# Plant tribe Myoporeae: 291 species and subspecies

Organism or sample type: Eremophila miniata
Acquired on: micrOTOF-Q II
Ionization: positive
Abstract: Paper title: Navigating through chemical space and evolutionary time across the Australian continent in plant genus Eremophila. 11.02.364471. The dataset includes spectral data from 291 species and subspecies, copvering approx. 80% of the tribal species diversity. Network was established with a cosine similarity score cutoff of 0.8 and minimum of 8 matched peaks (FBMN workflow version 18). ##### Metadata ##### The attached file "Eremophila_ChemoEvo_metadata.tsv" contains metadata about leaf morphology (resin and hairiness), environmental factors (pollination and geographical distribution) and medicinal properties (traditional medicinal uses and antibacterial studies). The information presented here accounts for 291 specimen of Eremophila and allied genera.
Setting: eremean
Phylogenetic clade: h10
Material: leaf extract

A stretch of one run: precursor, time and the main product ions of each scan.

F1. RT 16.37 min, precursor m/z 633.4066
93.069 : 4; 107.084 : 7; 109.098 : 3; 119.084 : 10; 121.100 : 8; 123.115 : 4; 147.117 : 4; 151.109 : 5; 157.100 : 12; 159.117 : 10
161.131 : 5; 177.089 : 5; 195.101 : 17; 197.131 : 6; 199.148 : 10; 205.122 : 6; 207.137 : 16; 208.141 : 4; 215.139 : 3; 217.119 : 5
225.132 : 4; 225.144 : 5; 231.136 : 11; 243.139 : 17; 253.194 : 23; 254.197 : 3; 255.209 : 20; 256.212 : 4; 263.177 : 4; 271.208 : 6
281.189 : 20; 282.194 : 6; 299.200 : 92; 300.202 : 20; 317.211 : 100; 318.214 : 23

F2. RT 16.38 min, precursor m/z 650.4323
195.102 : 4; 207.138 : 3; 225.148 : 2; 243.140 : 5; 253.194 : 5; 255.212 : 5; 271.206 : 2; 281.187 : 5; 299.201 : 41; 300.202 : 10
317.211 : 100; 318.214 : 21; 319.217 : 2; 334.238 : 4

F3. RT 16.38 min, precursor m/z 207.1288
65.042 : 5; 67.054 : 48; 68.057 : 5; 69.069 : 14; 70.074 : 3; 77.038 : 11; 79.056 : 16; 80.060 : 4; 81.069 : 46; 82.071 : 7
83.087 : 3; 91.057 : 8; 93.070 : 31; 94.074 : 8; 95.086 : 100; 96.089 : 24; 105.068 : 6; 106.070 : 3; 107.086 : 24; 108.087 : 9
109.066 : 4; 109.101 : 47; 110.102 : 14; 119.084 : 3; 121.101 : 14; 122.108 : 4; 123.116 : 15; 124.142 : 3; 133.097 : 3; 135.079 : 5
135.116 : 18; 136.119 : 5; 137.059 : 3; 149.133 : 11; 150.137 : 3; 207.125 : 3

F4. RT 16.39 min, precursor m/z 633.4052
95.084 : 4; 107.085 : 4; 119.084 : 11; 121.101 : 5; 123.117 : 5; 139.073 : 4; 147.116 : 5; 151.113 : 4; 157.100 : 9; 159.117 : 7
161.134 : 4; 177.089 : 3; 179.142 : 4; 189.129 : 4; 195.100 : 18; 197.132 : 10; 199.147 : 11; 207.137 : 18; 213.161 : 3; 217.123 : 8
225.145 : 6; 231.137 : 8; 243.137 : 20; 244.143 : 4; 253.195 : 18; 254.199 : 4; 255.210 : 14; 256.215 : 4; 263.176 : 4; 271.206 : 4
281.188 : 21; 282.197 : 3; 299.200 : 90; 300.203 : 20; 317.211 : 100; 318.214 : 27

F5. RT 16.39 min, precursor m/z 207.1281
67.053 : 37; 68.055 : 3; 69.069 : 18; 77.037 : 10; 79.054 : 16; 80.063 : 3; 81.069 : 38; 82.072 : 7; 83.083 : 7; 91.053 : 12
93.069 : 28; 94.072 : 9; 95.085 : 100; 96.088 : 20; 105.067 : 4; 107.085 : 24; 108.090 : 3; 109.100 : 38; 110.106 : 8; 116.990 : 3
119.088 : 3; 121.100 : 14; 122.105 : 5; 123.117 : 18; 124.118 : 6; 133.102 : 3; 135.085 : 2; 135.113 : 10; 136.120 : 5; 137.059 : 8
137.164 : 2; 149.131 : 9; 150.136 : 7; 153.067 : 3; 161.132 : 3; 192.095 : 3

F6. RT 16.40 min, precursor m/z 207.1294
65.039 : 3; 67.054 : 31; 68.060 : 3; 69.070 : 18; 77.039 : 7; 78.045 : 2; 79.054 : 16; 80.057 : 5; 81.070 : 35; 82.073 : 6
83.084 : 7; 91.053 : 14; 92.058 : 5; 93.070 : 35; 94.072 : 10; 95.085 : 100; 96.088 : 20; 105.077 : 5; 107.085 : 25; 108.089 : 8
109.064 : 7; 109.102 : 32; 110.106 : 4; 119.086 : 3; 121.100 : 19; 122.105 : 4; 123.116 : 13; 124.118 : 2; 131.083 : 2; 135.119 : 12
136.119 : 3; 137.059 : 9; 149.059 : 3; 149.131 : 13; 150.140 : 4; 161.132 : 2

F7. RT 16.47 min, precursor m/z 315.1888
69.069 : 33; 79.053 : 19; 81.069 : 23; 91.055 : 20; 93.069 : 100; 95.086 : 27; 105.070 : 70; 107.085 : 51; 111.043 : 15; 111.079 : 15
119.086 : 59; 121.066 : 17; 121.100 : 41; 131.085 : 25; 133.066 : 28; 133.099 : 20; 135.080 : 19; 137.060 : 17; 137.096 : 16; 139.076 : 15
143.086 : 14; 145.101 : 19; 147.079 : 19; 147.117 : 39; 149.096 : 17; 151.076 : 26; 157.099 : 30; 159.117 : 38; 161.131 : 53; 171.117 : 18
177.088 : 19; 185.131 : 20; 189.126 : 34; 197.131 : 27; 243.138 : 14; 299.197 : 15

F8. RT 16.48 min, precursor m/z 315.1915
67.055 : 20; 69.070 : 41; 79.052 : 33; 81.068 : 31; 91.054 : 25; 93.069 : 100; 95.087 : 27; 105.069 : 96; 107.086 : 37; 109.062 : 23
111.077 : 27; 119.085 : 73; 121.064 : 33; 121.100 : 62; 131.084 : 30; 133.064 : 20; 133.100 : 24; 137.061 : 38; 137.096 : 17; 143.085 : 23
145.101 : 22; 147.080 : 40; 147.117 : 47; 149.096 : 16; 151.075 : 21; 157.101 : 37; 159.115 : 37; 161.132 : 73; 171.115 : 26; 175.114 : 20
177.091 : 16; 183.116 : 15; 189.127 : 44; 197.129 : 42; 253.195 : 17; 281.191 : 16

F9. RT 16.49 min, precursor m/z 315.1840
69.070 : 34; 79.054 : 25; 81.070 : 31; 91.053 : 31; 93.070 : 100; 95.086 : 19; 105.071 : 51; 107.086 : 40; 109.064 : 17; 111.043 : 14
119.084 : 58; 121.063 : 19; 121.103 : 43; 131.085 : 17; 133.065 : 21; 133.099 : 15; 135.079 : 13; 137.064 : 30; 137.092 : 16; 139.074 : 17
143.084 : 15; 147.083 : 22; 147.114 : 37; 149.096 : 30; 151.075 : 15; 157.102 : 31; 159.116 : 26; 161.131 : 66; 165.089 : 13; 169.101 : 16
171.113 : 21; 183.116 : 13; 189.127 : 39; 197.133 : 24; 253.192 : 18; 299.198 : 13

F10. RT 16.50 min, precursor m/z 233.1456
79.058 : 5; 81.070 : 14; 82.030 : 5; 95.012 : 100; 96.018 : 11; 97.030 : 6; 105.064 : 9; 107.086 : 7; 109.064 : 16; 117.067 : 11
129.090 : 10; 131.084 : 9; 135.076 : 6; 149.059 : 7; 177.091 : 24

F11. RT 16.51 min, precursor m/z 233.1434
69.033 : 4; 79.055 : 8; 81.033 : 6; 81.068 : 11; 93.068 : 5; 95.014 : 100; 95.086 : 4; 96.015 : 13; 105.068 : 12; 107.085 : 5
107.123 : 4; 109.064 : 22; 109.104 : 5; 110.066 : 4; 116.062 : 4; 119.083 : 4; 122.096 : 4; 131.084 : 9; 135.079 : 5; 141.072 : 4
143.090 : 4; 145.102 : 8; 147.108 : 4; 149.100 : 5; 155.084 : 4; 157.097 : 7; 160.113 : 6; 161.101 : 6; 165.127 : 5; 173.093 : 7
177.088 : 27; 215.140 : 5

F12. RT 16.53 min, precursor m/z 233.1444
79.053 : 5; 81.032 : 4; 81.070 : 14; 91.056 : 5; 93.070 : 6; 95.013 : 100; 95.048 : 8; 95.083 : 2; 96.017 : 6; 97.027 : 3
105.070 : 7; 107.049 : 3; 107.086 : 3; 109.065 : 16; 117.070 : 3; 119.085 : 3; 121.069 : 3; 121.100 : 5; 123.079 : 3; 129.066 : 4
131.048 : 3; 131.087 : 6; 133.059 : 2; 142.075 : 2; 144.090 : 3; 145.104 : 6; 149.095 : 3; 155.086 : 5; 157.095 : 6; 159.081 : 2
159.109 : 2; 161.095 : 4; 161.129 : 2; 173.099 : 4; 177.091 : 20; 178.094 : 3

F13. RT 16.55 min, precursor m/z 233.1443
69.032 : 3; 79.054 : 4; 81.033 : 2; 81.069 : 11; 91.054 : 4; 93.070 : 4; 95.013 : 100; 96.017 : 6; 97.028 : 4; 105.069 : 6
107.085 : 4; 109.065 : 19; 117.068 : 3; 119.084 : 3; 129.068 : 2; 131.085 : 5; 143.085 : 2; 145.100 : 6; 147.116 : 2; 149.094 : 3
155.086 : 2; 157.103 : 4; 159.081 : 3; 173.095 : 3; 177.091 : 25; 178.094 : 3

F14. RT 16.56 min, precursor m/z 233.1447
79.054 : 5; 81.033 : 3; 81.069 : 13; 91.054 : 4; 93.070 : 4; 95.013 : 100; 96.015 : 7; 97.028 : 3; 105.070 : 5; 107.048 : 2
107.085 : 4; 109.065 : 20; 117.069 : 3; 119.085 : 3; 129.069 : 3; 131.085 : 6; 145.101 : 6; 149.095 : 3; 155.084 : 3; 157.099 : 4
159.080 : 3; 173.096 : 3; 177.090 : 23; 178.096 : 3

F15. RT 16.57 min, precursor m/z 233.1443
79.054 : 4; 81.033 : 2; 81.069 : 13; 91.054 : 5; 93.069 : 4; 95.013 : 100; 96.016 : 5; 97.027 : 4; 105.070 : 5; 107.048 : 2
107.085 : 4; 109.065 : 17; 117.070 : 3; 119.085 : 3; 129.070 : 3; 131.085 : 5; 135.079 : 2; 143.084 : 2; 145.101 : 7; 155.086 : 3
157.102 : 3; 159.079 : 2; 161.095 : 2; 173.096 : 3; 177.091 : 23; 178.093 : 3

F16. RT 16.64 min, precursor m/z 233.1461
69.033 : 2; 79.054 : 6; 81.033 : 2; 81.070 : 10; 91.055 : 5; 93.069 : 4; 95.013 : 100; 96.015 : 6; 97.027 : 4; 105.069 : 7
107.048 : 3; 107.085 : 4; 109.064 : 24; 115.055 : 2; 119.085 : 3; 121.064 : 2; 129.071 : 3; 131.084 : 6; 145.101 : 5; 147.115 : 2
149.096 : 2; 155.083 : 2; 157.102 : 4; 161.096 : 2; 173.096 : 3; 177.091 : 23; 178.092 : 3

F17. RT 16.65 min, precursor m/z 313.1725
67.053 : 10; 69.075 : 15; 79.053 : 10; 81.068 : 17; 91.061 : 8; 93.071 : 24; 95.083 : 9; 96.089 : 6; 105.072 : 6; 107.087 : 9
111.045 : 12; 119.084 : 7; 121.067 : 8; 121.102 : 35; 125.060 : 6; 131.080 : 8; 135.080 : 13; 147.078 : 9; 149.098 : 8; 159.081 : 100
160.088 : 8; 173.094 : 6; 177.128 : 6; 181.078 : 6; 185.095 : 9; 195.119 : 9; 197.102 : 15; 199.076 : 6; 211.111 : 16; 212.121 : 6
225.094 : 14; 229.091 : 10; 243.110 : 9; 253.153 : 9; 267.170 : 7; 295.166 : 10

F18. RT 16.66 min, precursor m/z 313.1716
65.041 : 4; 67.056 : 5; 69.033 : 7; 79.053 : 10; 81.071 : 12; 91.068 : 5; 93.070 : 9; 95.083 : 8; 97.064 : 12; 105.068 : 7
111.044 : 12; 117.067 : 6; 119.086 : 7; 121.100 : 38; 125.062 : 7; 131.086 : 7; 133.064 : 9; 135.082 : 9; 136.077 : 5; 143.034 : 6
147.078 : 6; 149.095 : 5; 158.070 : 7; 159.080 : 100; 160.083 : 10; 169.100 : 5; 173.052 : 5; 197.095 : 27; 199.109 : 10; 211.114 : 8
219.089 : 5; 225.096 : 5; 227.138 : 5; 243.106 : 6; 267.141 : 5; 267.174 : 5

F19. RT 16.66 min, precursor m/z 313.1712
67.055 : 6; 69.069 : 12; 79.054 : 7; 79.082 : 5; 81.070 : 8; 93.067 : 12; 105.070 : 6; 111.053 : 5; 121.099 : 22; 122.107 : 5
125.058 : 12; 135.079 : 15; 139.111 : 5; 146.071 : 8; 147.079 : 15; 157.104 : 8; 159.080 : 100; 160.078 : 18; 170.108 : 5; 171.084 : 7
172.090 : 7; 173.094 : 6; 175.081 : 6; 187.128 : 6; 197.098 : 15; 211.118 : 7; 267.178 : 7

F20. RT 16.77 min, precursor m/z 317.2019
69.068 : 24; 77.035 : 12; 79.055 : 16; 81.069 : 41; 85.064 : 11; 91.055 : 26; 93.071 : 79; 95.086 : 15; 105.070 : 43; 107.085 : 59
111.042 : 21; 119.085 : 99; 121.100 : 100; 122.105 : 15; 123.043 : 31; 123.119 : 15; 131.087 : 40; 133.108 : 14; 135.040 : 12; 135.125 : 16
137.061 : 17; 141.069 : 11; 145.104 : 18; 147.080 : 36; 147.115 : 17; 149.097 : 30; 155.085 : 22; 157.101 : 27; 159.115 : 30; 161.132 : 22
165.092 : 13; 177.089 : 35; 197.130 : 18; 211.112 : 11; 243.143 : 11; 253.198 : 17

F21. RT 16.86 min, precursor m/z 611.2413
81.069 : 10; 107.083 : 5; 137.132 : 27; 138.138 : 5; 147.134 : 5; 151.089 : 6; 165.122 : 11; 191.150 : 6; 199.151 : 7; 345.097 : 56
346.101 : 12; 357.097 : 11; 358.093 : 6; 385.089 : 100; 386.089 : 22; 387.104 : 8; 411.030 : 5; 411.111 : 27; 412.106 : 5; 429.115 : 30
430.124 : 9; 517.329 : 5; 537.444 : 5; 565.238 : 17; 593.237 : 35; 594.265 : 10; 611.244 : 95

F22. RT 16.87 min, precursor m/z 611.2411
81.070 : 7; 95.083 : 6; 119.082 : 5; 137.132 : 24; 165.129 : 4; 183.133 : 4; 325.155 : 5; 345.093 : 58; 346.100 : 8; 357.093 : 9
357.138 : 7; 385.088 : 67; 386.091 : 23; 387.112 : 6; 391.156 : 4; 411.104 : 34; 412.108 : 6; 429.122 : 32; 429.190 : 6; 430.122 : 6
432.298 : 4; 491.171 : 6; 491.250 : 5; 565.237 : 9; 566.251 : 5; 575.235 : 4; 593.232 : 40; 594.244 : 16; 595.266 : 4; 609.291 : 4
611.247 : 100

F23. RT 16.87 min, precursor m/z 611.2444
81.068 : 5; 107.086 : 5; 109.104 : 7; 135.086 : 4; 137.132 : 15; 147.114 : 5; 165.127 : 6; 198.113 : 3; 255.903 : 4; 345.097 : 44
345.285 : 4; 346.096 : 11; 353.697 : 4; 357.099 : 10; 383.078 : 3; 385.091 : 100; 385.215 : 5; 386.099 : 14; 387.109 : 4; 387.196 : 4
411.108 : 21; 412.099 : 4; 414.085 : 4; 429.119 : 23; 430.133 : 4; 491.156 : 4; 492.162 : 4; 496.810 : 3; 550.536 : 4; 565.242 : 12
565.428 : 3; 577.878 : 3; 593.240 : 37; 594.244 : 16; 595.306 : 4; 611.245 : 95

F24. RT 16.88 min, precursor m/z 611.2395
81.078 : 3; 95.086 : 5; 137.133 : 19; 141.123 : 3; 147.077 : 3; 165.125 : 12; 184.132 : 3; 204.252 : 3; 249.140 : 6; 279.148 : 5
345.097 : 35; 346.096 : 7; 346.155 : 4; 347.173 : 3; 357.103 : 10; 358.103 : 3; 365.815 : 3; 380.165 : 4; 385.091 : 100; 385.208 : 6
386.103 : 16; 387.084 : 3; 411.108 : 28; 412.121 : 5; 413.111 : 3; 429.119 : 25; 429.175 : 8; 430.130 : 3; 437.081 : 3; 491.182 : 4
565.246 : 5; 566.270 : 5; 575.226 : 4; 593.237 : 38; 594.238 : 16; 595.235 : 5

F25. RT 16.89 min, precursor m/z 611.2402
71.051 : 3; 77.044 : 3; 81.070 : 5; 123.085 : 3; 137.132 : 16; 147.112 : 9; 165.125 : 5; 299.205 : 3; 345.095 : 53; 346.100 : 6
346.153 : 3; 357.093 : 7; 383.119 : 3; 385.093 : 100; 386.093 : 14; 387.099 : 4; 411.107 : 42; 411.239 : 3; 412.106 : 13; 422.033 : 3
429.119 : 28; 430.125 : 9; 430.197 : 4; 491.190 : 6; 565.257 : 6; 566.249 : 7; 593.237 : 36; 594.231 : 17; 594.399 : 3; 595.294 : 3
611.245 : 98

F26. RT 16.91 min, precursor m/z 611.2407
81.071 : 11; 95.085 : 4; 97.100 : 4; 121.102 : 4; 137.133 : 38; 138.137 : 3; 147.113 : 8; 149.059 : 5; 165.125 : 7; 245.109 : 4
249.240 : 4; 345.096 : 59; 346.091 : 11; 347.136 : 4; 357.100 : 7; 357.229 : 3; 358.104 : 5; 385.093 : 100; 386.093 : 34; 402.331 : 4
411.108 : 42; 412.117 : 9; 429.118 : 25; 429.197 : 8; 430.105 : 6; 437.096 : 5; 491.180 : 7; 565.230 : 12; 566.228 : 4; 575.186 : 4
593.238 : 43; 593.354 : 8; 594.230 : 20; 594.388 : 4; 595.223 : 9; 609.442 : 4

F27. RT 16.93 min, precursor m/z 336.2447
69.068 : 11; 79.055 : 13; 81.069 : 37; 93.068 : 79; 94.072 : 11; 95.085 : 21; 105.069 : 24; 107.087 : 32; 109.101 : 19; 111.037 : 7
119.085 : 9; 121.101 : 56; 123.117 : 100; 124.125 : 7; 127.039 : 10; 133.103 : 22; 134.106 : 6; 135.080 : 11; 135.115 : 9; 137.098 : 7
147.118 : 9; 151.111 : 9; 157.100 : 13; 158.101 : 7; 159.116 : 17; 161.092 : 22; 161.130 : 8; 163.149 : 12; 165.133 : 8; 179.111 : 10
191.148 : 10; 195.103 : 7; 205.124 : 6; 255.211 : 8; 283.191 : 7; 301.221 : 9

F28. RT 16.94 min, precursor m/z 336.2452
67.057 : 5; 79.055 : 12; 81.069 : 35; 91.054 : 7; 93.069 : 85; 94.071 : 8; 95.086 : 14; 105.070 : 25; 107.086 : 31; 109.102 : 19
119.085 : 10; 121.101 : 31; 123.045 : 4; 123.117 : 100; 124.120 : 9; 133.101 : 32; 134.106 : 9; 135.118 : 5; 137.063 : 6; 137.096 : 6
145.101 : 8; 147.116 : 8; 151.112 : 18; 157.101 : 5; 159.116 : 13; 160.120 : 6; 161.098 : 4; 161.127 : 5; 163.144 : 6; 179.107 : 20
185.128 : 5; 191.144 : 8; 199.150 : 4; 255.212 : 6; 283.211 : 5; 301.219 : 6

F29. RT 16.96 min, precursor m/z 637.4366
81.071 : 4; 93.070 : 25; 95.085 : 5; 105.070 : 4; 107.085 : 3; 109.099 : 6; 119.084 : 9; 121.101 : 10; 123.116 : 35; 124.118 : 3
133.102 : 4; 151.112 : 32; 152.123 : 3; 153.089 : 3; 157.108 : 3; 159.115 : 9; 163.147 : 6; 165.129 : 5; 169.123 : 5; 179.106 : 14
197.118 : 37; 198.119 : 6; 231.139 : 3; 245.155 : 4; 255.209 : 11; 256.210 : 4; 273.219 : 10; 274.225 : 3; 283.206 : 11; 284.209 : 3
299.199 : 6; 301.215 : 80; 302.215 : 19; 319.228 : 100; 320.229 : 19; 321.231 : 4

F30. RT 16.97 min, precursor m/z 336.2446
69.069 : 9; 79.055 : 5; 81.069 : 50; 91.057 : 5; 93.070 : 82; 94.073 : 7; 95.085 : 14; 105.070 : 27; 107.086 : 41; 109.101 : 17
119.085 : 16; 121.100 : 38; 122.107 : 5; 123.117 : 100; 124.119 : 10; 133.101 : 36; 134.107 : 8; 135.079 : 5; 135.115 : 9; 137.094 : 9
139.075 : 4; 145.102 : 6; 147.116 : 5; 151.111 : 19; 159.117 : 19; 161.096 : 10; 161.129 : 9; 163.148 : 7; 171.111 : 4; 179.106 : 15
185.132 : 4; 191.143 : 6; 199.149 : 6; 255.210 : 6; 283.205 : 6; 301.218 : 8

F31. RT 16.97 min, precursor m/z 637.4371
81.069 : 4; 93.070 : 23; 95.085 : 4; 105.069 : 4; 107.086 : 3; 109.102 : 3; 119.086 : 6; 121.102 : 10; 123.116 : 30; 124.121 : 3
133.101 : 5; 137.095 : 3; 151.112 : 32; 152.116 : 3; 159.116 : 7; 163.148 : 4; 165.127 : 6; 169.121 : 6; 179.106 : 11; 191.144 : 3
197.117 : 36; 198.124 : 4; 199.144 : 2; 231.141 : 3; 245.155 : 3; 255.209 : 11; 256.212 : 3; 257.225 : 3; 273.221 : 7; 283.205 : 13
284.207 : 3; 301.216 : 78; 302.219 : 19; 319.227 : 100; 320.229 : 20; 321.234 : 3

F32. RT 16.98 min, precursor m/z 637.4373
81.069 : 5; 93.069 : 22; 95.086 : 3; 105.070 : 4; 107.086 : 3; 109.101 : 3; 119.085 : 6; 121.101 : 6; 123.117 : 30; 124.122 : 2
133.101 : 5; 135.116 : 2; 137.097 : 2; 151.111 : 30; 152.116 : 4; 153.090 : 3; 155.106 : 3; 159.117 : 5; 163.149 : 5; 165.127 : 5
169.123 : 6; 179.107 : 9; 191.141 : 3; 197.117 : 33; 198.121 : 3; 245.152 : 3; 255.212 : 8; 256.215 : 3; 257.228 : 3; 273.221 : 7
283.206 : 10; 301.216 : 80; 302.220 : 19; 319.226 : 100; 320.230 : 20; 321.236 : 2

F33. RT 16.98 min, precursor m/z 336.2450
67.055 : 6; 69.069 : 7; 79.053 : 8; 81.069 : 45; 91.054 : 7; 93.069 : 94; 94.073 : 8; 95.085 : 14; 105.069 : 31; 107.086 : 34
109.101 : 16; 119.086 : 12; 121.101 : 36; 123.117 : 100; 124.119 : 12; 131.086 : 5; 133.101 : 40; 134.106 : 6; 135.080 : 5; 135.114 : 5
137.095 : 7; 145.101 : 7; 147.115 : 6; 151.111 : 19; 157.102 : 6; 159.117 : 16; 161.096 : 7; 161.129 : 5; 163.148 : 5; 173.130 : 5
179.107 : 13; 185.135 : 7; 199.149 : 6; 255.211 : 9; 283.203 : 5; 301.215 : 8

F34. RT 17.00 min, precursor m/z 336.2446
67.055 : 5; 69.070 : 9; 79.054 : 8; 81.070 : 36; 91.054 : 7; 93.070 : 90; 94.074 : 8; 95.086 : 19; 105.070 : 28; 107.085 : 38
109.101 : 15; 119.085 : 19; 121.100 : 35; 122.105 : 5; 123.117 : 100; 124.119 : 12; 131.085 : 5; 133.101 : 36; 134.107 : 7; 135.079 : 6
135.116 : 7; 137.096 : 6; 145.100 : 9; 147.117 : 8; 151.111 : 20; 157.102 : 5; 159.117 : 18; 161.095 : 10; 161.133 : 6; 163.146 : 5
179.107 : 15; 185.132 : 6; 191.142 : 6; 199.147 : 6; 255.208 : 6; 301.213 : 7

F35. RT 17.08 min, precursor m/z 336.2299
67.055 : 6; 69.069 : 10; 79.055 : 9; 81.069 : 42; 91.054 : 6; 93.070 : 100; 94.073 : 7; 95.085 : 17; 105.070 : 30; 107.085 : 51
109.102 : 17; 111.045 : 6; 119.087 : 17; 121.102 : 40; 123.044 : 6; 123.117 : 97; 124.121 : 10; 133.100 : 35; 134.106 : 9; 135.082 : 7
135.114 : 13; 137.095 : 6; 139.074 : 6; 145.099 : 7; 147.116 : 7; 151.110 : 24; 157.100 : 6; 159.116 : 22; 161.095 : 12; 161.131 : 9
163.148 : 6; 169.119 : 6; 179.106 : 11; 191.140 : 7; 283.207 : 8; 301.214 : 9

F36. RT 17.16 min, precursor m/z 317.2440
67.055 : 13; 69.069 : 13; 79.053 : 15; 81.069 : 54; 91.055 : 14; 93.070 : 100; 95.087 : 21; 105.071 : 45; 106.070 : 7; 107.086 : 57
109.101 : 32; 119.085 : 27; 121.101 : 38; 123.082 : 8; 123.117 : 71; 131.088 : 9; 133.102 : 29; 135.078 : 9; 135.116 : 8; 137.094 : 18
145.104 : 9; 147.119 : 13; 149.129 : 8; 151.111 : 12; 157.102 : 9; 159.117 : 28; 161.096 : 7; 161.130 : 11; 165.129 : 7; 173.130 : 16
179.104 : 16; 191.142 : 17; 199.147 : 8; 255.209 : 10; 257.223 : 9; 301.213 : 14

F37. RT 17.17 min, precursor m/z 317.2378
67.055 : 13; 69.069 : 10; 79.053 : 14; 81.068 : 52; 83.085 : 8; 91.055 : 12; 93.070 : 100; 95.084 : 24; 105.069 : 47; 107.085 : 52
109.100 : 35; 119.087 : 12; 121.103 : 43; 123.117 : 61; 133.101 : 38; 135.081 : 9; 135.116 : 16; 137.096 : 12; 145.099 : 16; 147.116 : 15
149.130 : 12; 151.110 : 18; 157.100 : 10; 159.116 : 26; 161.094 : 10; 161.132 : 11; 163.149 : 13; 171.116 : 8; 173.135 : 13; 191.139 : 11
201.167 : 14; 215.183 : 7; 255.211 : 19; 257.226 : 12; 283.204 : 11; 301.217 : 14

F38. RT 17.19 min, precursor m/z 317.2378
67.054 : 13; 69.070 : 14; 77.038 : 15; 79.053 : 14; 81.069 : 85; 91.053 : 26; 93.071 : 100; 95.085 : 41; 105.070 : 90; 107.085 : 84
109.102 : 43; 119.084 : 50; 121.101 : 62; 123.115 : 85; 131.083 : 22; 133.099 : 64; 134.104 : 12; 137.095 : 18; 145.100 : 31; 147.118 : 24
149.128 : 13; 157.102 : 12; 159.117 : 59; 161.096 : 16; 161.129 : 22; 163.149 : 13; 173.133 : 28; 175.110 : 14; 175.149 : 15; 185.132 : 13
191.138 : 29; 199.155 : 18; 257.225 : 38; 258.228 : 12; 283.205 : 17; 301.223 : 17

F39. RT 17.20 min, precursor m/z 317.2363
67.053 : 19; 69.070 : 20; 79.052 : 15; 81.069 : 53; 91.053 : 16; 93.069 : 100; 95.087 : 26; 105.070 : 45; 107.085 : 52; 109.101 : 25
117.067 : 9; 119.083 : 36; 121.101 : 70; 122.106 : 9; 123.085 : 10; 123.117 : 70; 131.087 : 9; 133.101 : 43; 135.114 : 12; 136.117 : 11
137.092 : 19; 145.100 : 15; 147.116 : 14; 151.111 : 17; 157.102 : 11; 159.116 : 28; 161.097 : 13; 161.132 : 12; 163.145 : 16; 173.133 : 14
187.152 : 9; 191.146 : 10; 199.145 : 10; 201.162 : 16; 257.226 : 29; 283.198 : 12

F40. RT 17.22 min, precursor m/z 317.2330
67.053 : 14; 69.068 : 13; 79.054 : 14; 81.069 : 50; 83.086 : 9; 91.055 : 20; 93.070 : 100; 95.086 : 39; 105.071 : 58; 107.085 : 66
109.102 : 31; 111.041 : 13; 119.086 : 30; 121.101 : 97; 123.116 : 64; 131.085 : 17; 133.100 : 53; 135.083 : 10; 135.118 : 12; 137.093 : 20
145.102 : 21; 147.117 : 28; 149.143 : 9; 157.099 : 18; 159.116 : 33; 161.101 : 13; 161.138 : 11; 163.145 : 15; 173.134 : 18; 175.150 : 15
179.109 : 14; 191.137 : 14; 197.130 : 13; 201.161 : 30; 255.216 : 10; 257.223 : 23
